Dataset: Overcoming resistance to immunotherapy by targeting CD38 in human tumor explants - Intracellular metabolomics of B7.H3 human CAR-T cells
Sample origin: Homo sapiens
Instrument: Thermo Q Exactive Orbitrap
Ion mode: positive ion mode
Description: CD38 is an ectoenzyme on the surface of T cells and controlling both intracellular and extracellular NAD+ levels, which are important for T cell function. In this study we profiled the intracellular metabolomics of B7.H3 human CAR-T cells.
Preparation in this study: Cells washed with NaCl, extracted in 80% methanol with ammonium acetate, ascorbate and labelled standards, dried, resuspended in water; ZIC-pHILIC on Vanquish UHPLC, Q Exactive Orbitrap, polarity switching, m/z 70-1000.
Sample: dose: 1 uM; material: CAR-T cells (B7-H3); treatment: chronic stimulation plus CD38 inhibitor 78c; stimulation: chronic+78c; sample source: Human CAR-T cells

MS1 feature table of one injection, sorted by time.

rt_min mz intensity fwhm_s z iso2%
12.34 483.993 3.4e5 15 1 -
12.48 389.033 4.9e5 13 1 -
12.56 70.065 6.1e5 17 - -
12.58 319.077 5.1e5 12 1 -
12.62 189.135 4.0e5 17 - -
12.72 199.144 2.4e5 25 - -
12.76 161.129 2.2e6 20 1 -
12.78 144.102 9.3e5 21 - -
12.96 309.080 1.3e6 13 1 4
13.04 523.999 3.8e5 18 - -
13.06 133.106 5.4e5 236 - -
13.12 184.944 2.5e5 25 - -
13.14 162.962 2.5e5 23 - -
13.18 203.103 5.2e5 39 - -
13.26 177.079 2.4e5 25 - -
13.28 714.894 4.0e5 26 - -
13.31 178.085 3.2e5 19 - -
13.35 89.071 5.5e5 304 - -
13.35 388.175 3.1e5 24 - -
13.37 714.727 5.1e5 9 - -
13.37 146.064 2.5e5 21 - -
13.39 147.077 6.2e5 20 - -
13.39 90.055 5.2e5 31 - -
13.39 179.048 2.7e5 26 - -
13.39 779.611 2.5e5 22 - -
13.41 246.181 1.5e6 20 1 -
13.41 714.560 5.3e5 9 - -
13.41 102.068 2.8e5 28 - -
13.41 127.050 2.7e5 24 - -
13.43 84.045 5.5e5 27 - -
13.43 88.087 3.9e5 67 - -
13.45 159.077 2.5e5 31 - -
13.47 779.520 3.3e5 22 - -
13.47 714.477 3.2e5 24 3 -
13.49 101.068 2.4e5 21 - -
13.53 779.429 2.8e5 11 - -
13.55 714.978 2.7e5 26 - -
13.59 90.095 6.5e5 20 - -
13.59 199.091 4.3e5 17 - -
13.61 218.187 2.0e6 43 1 -
13.61 154.124 1.4e6 18 - -
13.61 136.100 6.8e5 18 - -
13.61 154.130 3.6e5 14 - -
13.63 248.124 4.8e5 40 1 -
13.65 714.644 4.9e5 14 - -
13.65 173.137 3.0e5 448 - -
13.69 779.702 2.7e5 22 - -
13.71 135.088 5.0e5 27 - -
13.75 205.119 3.8e5 31 - -
13.81 235.093 6.5e5 23 1 -
13.95 199.144 2.6e5 19 - -
13.97 304.900 2.7e5 197 - -
14.01 138.106 9.7e5 7 - -
14.01 175.110 2.9e5 20 - -
14.01 75.076 2.5e5 12 - -
14.02 104.071 1.9e6 14 - -
14.02 185.118 7.5e5 12 - -
14.02 136.062 3.6e5 189 - -
14.02 185.115 3.5e5 12 - -
14.02 116.082 3.4e5 32 - -
14.02 177.123 3.0e5 21 - -
14.02 169.134 2.7e5 395 - -
14.04 168.139 6.2e5 449 - -
14.04 322.910 3.5e5 249 - -
14.04 400.888 2.8e5 197 - -
14.08 184.131 2.0e6 22 - -
14.08 158.093 9.4e5 22 1 -
14.08 122.085 8.8e5 21 - -
14.08 185.134 6.0e5 19 - -
14.08 116.071 5.9e5 25 - -
14.08 207.109 4.9e5 18 - -
14.08 714.644 3.8e5 13 - -
14.08 185.060 2.5e5 20 - -
14.10 176.117 1.2e6 22 1 -
14.10 130.098 9.9e5 24 - -
14.12 167.104 1.2e6 22 - -
14.12 75.076 3.6e5 9 - -
14.12 197.101 3.1e5 16 - -
14.12 175.130 2.8e5 14 - -
14.20 138.106 1.4e6 16 - -
14.20 88.076 1.3e6 486 - -
14.20 185.120 9.7e5 20 - -
14.20 112.087 5.5e5 40 - -
14.20 185.196 2.8e5 11 - -
14.22 136.103 2.5e5 19 - -
14.24 709.793 2.6e5 6 - -
14.34 104.071 1.9e6 9 - -
14.44 120.095 7.5e5 40 - -
14.46 229.130 2.9e5 37 - -
14.52 202.119 2.9e5 37 - -
14.54 189.135 3.2e5 19 - -
14.72 235.093 1.4e6 26 1 -
14.82 204.098 2.7e5 30 - -
14.89 129.066 5.4e5 38 - -
14.97 147.077 1.2e6 33 - -
14.99 89.071 1.8e6 41 1 -
15.05 221.113 5.9e5 33 - -
15.05 203.103 4.9e5 38 - -
15.41 262.889 4.6e5 20 - -
15.45 257.933 9.3e5 20 - -
